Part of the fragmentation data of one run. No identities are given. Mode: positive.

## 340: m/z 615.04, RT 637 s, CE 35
VS (over 50%):
423.01
M (5 to 20%):
211.50	211.50
W (up to 5%):
405.00

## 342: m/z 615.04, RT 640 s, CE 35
VS (over 50%):
423.01
M (5 to 20%):
211.50	211.50	405.00

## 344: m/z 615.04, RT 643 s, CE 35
VS (over 50%):
423.01
M (5 to 20%):
211.50	211.50	405.00

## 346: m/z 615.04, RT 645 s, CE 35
VS (over 50%):
423.01
M (5 to 20%):
211.50	211.50	405.00

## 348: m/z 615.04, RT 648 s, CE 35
VS (over 50%):
423.01
M (5 to 20%):
211.50	211.50	405.00

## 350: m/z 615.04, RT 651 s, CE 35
VS (over 50%):
423.01
M (5 to 20%):
211.50	405.00

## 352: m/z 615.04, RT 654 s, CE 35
VS (over 50%):
423.01
M (5 to 20%):
211.50	211.50	405.00

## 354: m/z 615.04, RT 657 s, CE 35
VS (over 50%):
423.01
M (5 to 20%):
211.50	211.50

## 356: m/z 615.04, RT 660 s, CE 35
VS (over 50%):
423.01
M (5 to 20%):
211.50	211.50	405.00

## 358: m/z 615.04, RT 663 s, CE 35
VS (over 50%):
423.01
M (5 to 20%):
211.50	211.50	405.00

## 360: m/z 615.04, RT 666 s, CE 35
VS (over 50%):
423.01
M (5 to 20%):
211.50	211.50	405.00

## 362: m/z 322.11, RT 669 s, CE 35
VS (over 50%):
193.06
S (20 to 50%):
96.53
M (5 to 20%):
176.04	233.06	304.10

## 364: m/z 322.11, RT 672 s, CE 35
VS (over 50%):
193.06
S (20 to 50%):
96.53
M (5 to 20%):
233.06	304.10

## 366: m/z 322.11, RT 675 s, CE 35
VS (over 50%):
193.06
S (20 to 50%):
96.53
M (5 to 20%):
233.06	304.10
W (up to 5%):
176.04

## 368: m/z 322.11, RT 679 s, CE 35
VS (over 50%):
193.06
M (5 to 20%):
96.53
W (up to 5%):
304.10

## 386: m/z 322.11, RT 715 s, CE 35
VS (over 50%):
193.06
S (20 to 50%):
96.53
M (5 to 20%):
176.04	233.06	304.10

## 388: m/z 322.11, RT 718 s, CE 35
VS (over 50%):
193.06
M (5 to 20%):
96.53	233.06	304.10
W (up to 5%):
176.04

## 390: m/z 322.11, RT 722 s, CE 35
VS (over 50%):
193.06
M (5 to 20%):
96.53	233.06	304.10

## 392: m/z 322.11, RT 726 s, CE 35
VS (over 50%):
193.06
M (5 to 20%):
96.53	233.06	304.10

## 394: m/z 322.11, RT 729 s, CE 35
VS (over 50%):
193.06
M (5 to 20%):
96.53

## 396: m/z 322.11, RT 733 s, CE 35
VS (over 50%):
193.06
M (5 to 20%):
96.53	233.06	304.10

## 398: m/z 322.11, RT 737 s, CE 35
VS (over 50%):
193.06
M (5 to 20%):
96.53	304.10

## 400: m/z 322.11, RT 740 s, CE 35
VS (over 50%):
193.06
M (5 to 20%):
96.53

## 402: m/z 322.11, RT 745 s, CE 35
VS (over 50%):
193.06
S (20 to 50%):
96.53
M (5 to 20%):
233.06	304.10
W (up to 5%):
176.04

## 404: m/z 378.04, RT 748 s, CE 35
VS (over 50%):
308.00	309.00	310.00
M (5 to 20%):
134.35	155.00	189.64	208.93	215.29	269.58	300.78	308.00	309.00	309.99	318.25

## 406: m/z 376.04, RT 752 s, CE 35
VS (over 50%):
308.00
M (5 to 20%):
308.00

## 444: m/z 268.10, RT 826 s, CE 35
VS (over 50%):
136.06
S (20 to 50%):
268.10
M (5 to 20%):
68.03	99.47	111.84	125.03	172.73	184.05	195.28	201.61	215.67	223.49	233.10	251.11

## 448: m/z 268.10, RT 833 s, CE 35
VS (over 50%):
136.06
S (20 to 50%):
268.10
M (5 to 20%):
68.03	89.58	98.24	110.75	157.20	181.19	183.94	194.15	223.49	227.51	233.10	265.96

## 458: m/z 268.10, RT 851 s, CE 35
VS (over 50%):
136.06
S (20 to 50%):
233.10	251.11
M (5 to 20%):
66.27	91.02	97.38	112.79	167.50	174.98	206.97	222.84	223.49	247.70	252.03

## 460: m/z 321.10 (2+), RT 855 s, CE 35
VS (over 50%):
383.10	512.15
S (20 to 50%):
383.10	512.14
M (5 to 20%):
191.55	256.07	289.58	312.59	384.11	423.10	494.14	513.15	552.14
W (up to 5%):
256.08

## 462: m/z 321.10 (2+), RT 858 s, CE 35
VS (over 50%):
383.11	512.15
S (20 to 50%):
383.10
M (5 to 20%):
191.55	256.07	256.08	312.59	384.11	423.10	494.14	512.14	513.15	552.14
W (up to 5%):
289.58

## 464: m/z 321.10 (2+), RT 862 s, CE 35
VS (over 50%):
383.11	512.15
S (20 to 50%):
383.10
M (5 to 20%):
191.55	256.07	312.59	384.11	423.10	494.14	512.14	513.15	552.14
W (up to 5%):
256.08	534.13

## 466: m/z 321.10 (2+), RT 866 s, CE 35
VS (over 50%):
383.11	512.15
S (20 to 50%):
383.10	512.14
M (5 to 20%):
191.55	256.07	289.58	312.59	384.11	405.09	423.10	494.14	513.15	552.14

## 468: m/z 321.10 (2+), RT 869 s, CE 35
VS (over 50%):
383.11	512.15
S (20 to 50%):
383.10
M (5 to 20%):
191.55	256.07	312.59	384.11	423.10	512.14	513.15	552.14
W (up to 5%):
256.58	289.58	405.09

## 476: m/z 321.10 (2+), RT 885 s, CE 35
VS (over 50%):
383.11	512.15
S (20 to 50%):
383.10
M (5 to 20%):
191.55	256.07	289.58	312.59	384.11	423.10	494.14	512.14	513.15	552.14
W (up to 5%):
534.13

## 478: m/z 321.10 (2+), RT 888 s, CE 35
VS (over 50%):
383.11	512.15
S (20 to 50%):
383.10	512.14
M (5 to 20%):
191.55	256.07	312.59	384.11	423.10	494.14	513.15	534.13	552.14
W (up to 5%):
256.07

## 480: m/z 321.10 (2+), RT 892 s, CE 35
VS (over 50%):
383.11	512.15
S (20 to 50%):
383.10	512.14
M (5 to 20%):
191.55	256.07	256.58	312.59	384.11	423.10	494.14	513.15	534.13	552.14

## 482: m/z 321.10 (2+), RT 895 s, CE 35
VS (over 50%):
383.11	512.15
S (20 to 50%):
383.10
M (5 to 20%):
191.55	256.07	312.59	384.11	423.10	512.14	513.15	552.14
W (up to 5%):
494.14

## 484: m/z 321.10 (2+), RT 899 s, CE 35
VS (over 50%):
383.11	512.15
S (20 to 50%):
383.10	512.14
M (5 to 20%):
191.55	256.07	256.58	312.59	384.11	405.09	423.10	494.14	513.15	552.14

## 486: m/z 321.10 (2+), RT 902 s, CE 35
VS (over 50%):
383.11	512.15
S (20 to 50%):
383.10
M (5 to 20%):
191.55	256.07	256.08	312.59	384.11	423.10	512.14	513.15	552.14
W (up to 5%):
256.58	494.14

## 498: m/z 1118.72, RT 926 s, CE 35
VS (over 50%):
311.41	311.79	411.43	435.20	440.26	447.08	457.26	594.63	745.39	970.43	1012.42	1021.54	1032.99	1090.55

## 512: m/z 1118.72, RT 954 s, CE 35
VS (over 50%):
302.95	333.82	342.84	400.59	427.71	519.20	534.31	595.10	683.52	698.30	854.36	917.28	1040.22	1095.10

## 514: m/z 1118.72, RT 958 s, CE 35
VS (over 50%):
300.92	333.41	412.29	479.37	482.98	497.45	613.95	712.52	716.87	735.68	741.72	757.70	1030.85	1080.77

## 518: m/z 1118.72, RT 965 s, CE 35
VS (over 50%):
310.88	311.48	330.87	361.67	458.13	462.78	474.32	508.08	612.96	676.26	685.99	764.28	808.76	1093.52

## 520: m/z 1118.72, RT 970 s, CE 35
VS (over 50%):
351.69	438.91	465.21	506.27	638.46	653.92	670.48	755.59	803.25	803.35	830.55	919.02	941.60	977.68

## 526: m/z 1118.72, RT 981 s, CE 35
VS (over 50%):
305.66	328.65	329.79	431.40	493.29	530.33	555.11	588.63	590.76	598.21	625.24	630.10	865.57	981.53

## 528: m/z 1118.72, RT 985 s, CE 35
VS (over 50%):
358.25	436.35	445.49	509.38	522.42	522.45	558.69	684.07	709.40	713.66	776.81	930.64	1069.50	1108.79

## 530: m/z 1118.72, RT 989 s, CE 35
VS (over 50%):
301.36	394.18	475.53	482.45	605.19	636.04	668.65	780.05	785.79	823.23	933.44	954.05	955.56	984.94

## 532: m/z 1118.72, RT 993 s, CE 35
VS (over 50%):
310.62	374.81	381.40	444.50	537.40	702.11	767.03	783.05	804.35	859.17	890.72	1003.24	1090.73	1094.39

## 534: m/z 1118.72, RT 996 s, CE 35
VS (over 50%):
375.97	482.47	514.34	585.06	664.37	701.70	713.53	735.73	738.61	753.05	858.22	858.24	1035.97	1079.62

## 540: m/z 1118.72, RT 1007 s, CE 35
VS (over 50%):
308.44	309.87	312.44	330.44	400.14	479.82	484.87	569.81	639.13	715.28	770.35	910.23	1005.28	1029.73

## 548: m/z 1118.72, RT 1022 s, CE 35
VS (over 50%):
356.59	419.04	478.01	554.91	580.63	589.85	592.75	614.31	691.63	702.63	717.12	727.93	918.02	924.52

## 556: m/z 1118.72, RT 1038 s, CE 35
VS (over 50%):
299.82	307.65	345.36	382.22	445.35	548.49	567.09	629.16	647.80	829.01	835.52	1074.84	1088.05	1097.68

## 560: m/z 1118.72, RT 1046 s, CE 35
VS (over 50%):
295.29	370.76	401.94	422.76	432.82	436.99	628.56	782.97	818.46	825.49	844.20	862.89	1050.57	1095.99

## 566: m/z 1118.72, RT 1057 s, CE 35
VS (over 50%):
300.91	305.99	312.27	413.96	433.47	479.83	542.46	565.55	645.27	854.32	894.59	911.21	1001.33	1001.42

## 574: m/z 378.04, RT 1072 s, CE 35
VS (over 50%):
310.00
M (5 to 20%):
155.00

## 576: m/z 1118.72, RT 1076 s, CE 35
VS (over 50%):
396.85	403.47	573.76	596.65	800.41	813.57	817.56	977.57	978.55	978.61	996.68	1044.35	1073.85	1092.19

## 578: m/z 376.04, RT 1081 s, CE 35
VS (over 50%):
308.00
M (5 to 20%):
308.00
W (up to 5%):
154.00

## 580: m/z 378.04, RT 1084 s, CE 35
VS (over 50%):
308.00	310.00
S (20 to 50%):
309.00
M (5 to 20%):
154.00	154.50	155.00	309.00

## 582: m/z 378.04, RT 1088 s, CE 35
VS (over 50%):
308.00	310.00
S (20 to 50%):
309.00
M (5 to 20%):
154.00	154.50	155.00

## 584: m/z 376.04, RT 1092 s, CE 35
VS (over 50%):
308.00
M (5 to 20%):
308.00
W (up to 5%):
154.00

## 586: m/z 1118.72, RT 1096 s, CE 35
VS (over 50%):
304.41	310.37	421.96	489.32	531.77	537.16	578.41	674.83	696.43	751.08	804.63	824.65	926.00	949.97

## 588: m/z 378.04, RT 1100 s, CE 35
VS (over 50%):
310.00
M (5 to 20%):
155.00

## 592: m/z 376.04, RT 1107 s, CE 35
VS (over 50%):
308.00
S (20 to 50%):
308.00
M (5 to 20%):
154.00

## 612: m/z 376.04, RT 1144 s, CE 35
VS (over 50%):
308.00
M (5 to 20%):
308.00
W (up to 5%):
154.00

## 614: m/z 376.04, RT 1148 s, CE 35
VS (over 50%):
308.00
M (5 to 20%):
308.00
W (up to 5%):
154.00

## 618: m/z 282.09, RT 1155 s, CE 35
VS (over 50%):
282.09
M (5 to 20%):
185.04	246.83
W (up to 5%):
105.72	113.37	123.29	125.04	127.94	141.05	163.41	196.25	199.07	209.30	217.58

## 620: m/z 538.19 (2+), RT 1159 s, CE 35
VS (over 50%):
408.64
S (20 to 50%):
409.14
M (5 to 20%):
204.32	408.63

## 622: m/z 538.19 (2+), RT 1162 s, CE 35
VS (over 50%):
408.64
S (20 to 50%):
409.14
M (5 to 20%):
204.32	408.63	409.14

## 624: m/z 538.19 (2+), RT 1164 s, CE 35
VS (over 50%):
408.64
S (20 to 50%):
409.14
M (5 to 20%):
204.32	408.63	409.14

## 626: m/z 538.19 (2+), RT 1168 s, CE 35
VS (over 50%):
408.64
S (20 to 50%):
409.14
M (5 to 20%):
204.32	408.63	409.14

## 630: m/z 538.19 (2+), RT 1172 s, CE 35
VS (over 50%):
408.64
S (20 to 50%):
409.14
M (5 to 20%):
204.32	408.63	409.14

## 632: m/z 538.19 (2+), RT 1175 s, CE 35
VS (over 50%):
408.64
S (20 to 50%):
409.14
M (5 to 20%):
204.32	408.63	409.13
W (up to 5%):
279.09

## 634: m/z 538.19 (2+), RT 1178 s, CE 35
VS (over 50%):
408.64
S (20 to 50%):
409.14
M (5 to 20%):
204.32	408.63	409.14

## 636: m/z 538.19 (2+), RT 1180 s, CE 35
VS (over 50%):
408.64
S (20 to 50%):
409.14
M (5 to 20%):
204.32	408.63	409.14
W (up to 5%):
279.09

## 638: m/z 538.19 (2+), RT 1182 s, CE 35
VS (over 50%):
408.64
S (20 to 50%):
409.14
M (5 to 20%):
204.32	279.09	408.63	409.14

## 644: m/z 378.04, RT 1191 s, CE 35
VS (over 50%):
310.00
M (5 to 20%):
155.00

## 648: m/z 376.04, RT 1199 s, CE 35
VS (over 50%):
308.00
M (5 to 20%):
308.00

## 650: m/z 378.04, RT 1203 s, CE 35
VS (over 50%):
310.00
S (20 to 50%):
308.00	309.00
M (5 to 20%):
154.00	155.00

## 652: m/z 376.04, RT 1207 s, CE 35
VS (over 50%):
308.00
S (20 to 50%):
308.00
M (5 to 20%):
154.00

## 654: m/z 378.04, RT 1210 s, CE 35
VS (over 50%):
310.00
M (5 to 20%):
155.00

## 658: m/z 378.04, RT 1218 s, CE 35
VS (over 50%):
310.00
M (5 to 20%):
155.00

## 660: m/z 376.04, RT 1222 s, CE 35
VS (over 50%):
308.00
M (5 to 20%):
308.00

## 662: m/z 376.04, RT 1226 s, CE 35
VS (over 50%):
308.00
M (5 to 20%):
308.00
W (up to 5%):
154.00

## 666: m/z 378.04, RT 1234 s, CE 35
VS (over 50%):
310.00
M (5 to 20%):
155.00

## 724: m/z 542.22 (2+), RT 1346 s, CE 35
VS (over 50%):
411.66
S (20 to 50%):
412.16
M (5 to 20%):
205.83	411.66

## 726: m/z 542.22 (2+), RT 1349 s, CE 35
VS (over 50%):
411.66
S (20 to 50%):
412.16
M (5 to 20%):
205.83	411.66
W (up to 5%):
412.16	561.20

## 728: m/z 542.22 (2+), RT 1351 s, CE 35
VS (over 50%):
411.66
S (20 to 50%):
412.16
M (5 to 20%):
205.83	411.66	412.16

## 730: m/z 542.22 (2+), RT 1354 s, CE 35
VS (over 50%):
411.66
S (20 to 50%):
412.16
M (5 to 20%):
205.83	411.66	412.16
W (up to 5%):
281.10

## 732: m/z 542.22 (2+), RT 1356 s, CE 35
VS (over 50%):
411.66
S (20 to 50%):
412.16
M (5 to 20%):
205.83	411.66	412.16

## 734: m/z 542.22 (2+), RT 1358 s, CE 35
VS (over 50%):
411.66
S (20 to 50%):
412.16
M (5 to 20%):
205.83	411.66	412.16

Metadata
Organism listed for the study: Lotus japonicus
Instrument: LTQ-FT (Thermo Fisher Scientific)
Run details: ecotype: MG-20; tissue: leaf; organism: Lotus japonicus
Project: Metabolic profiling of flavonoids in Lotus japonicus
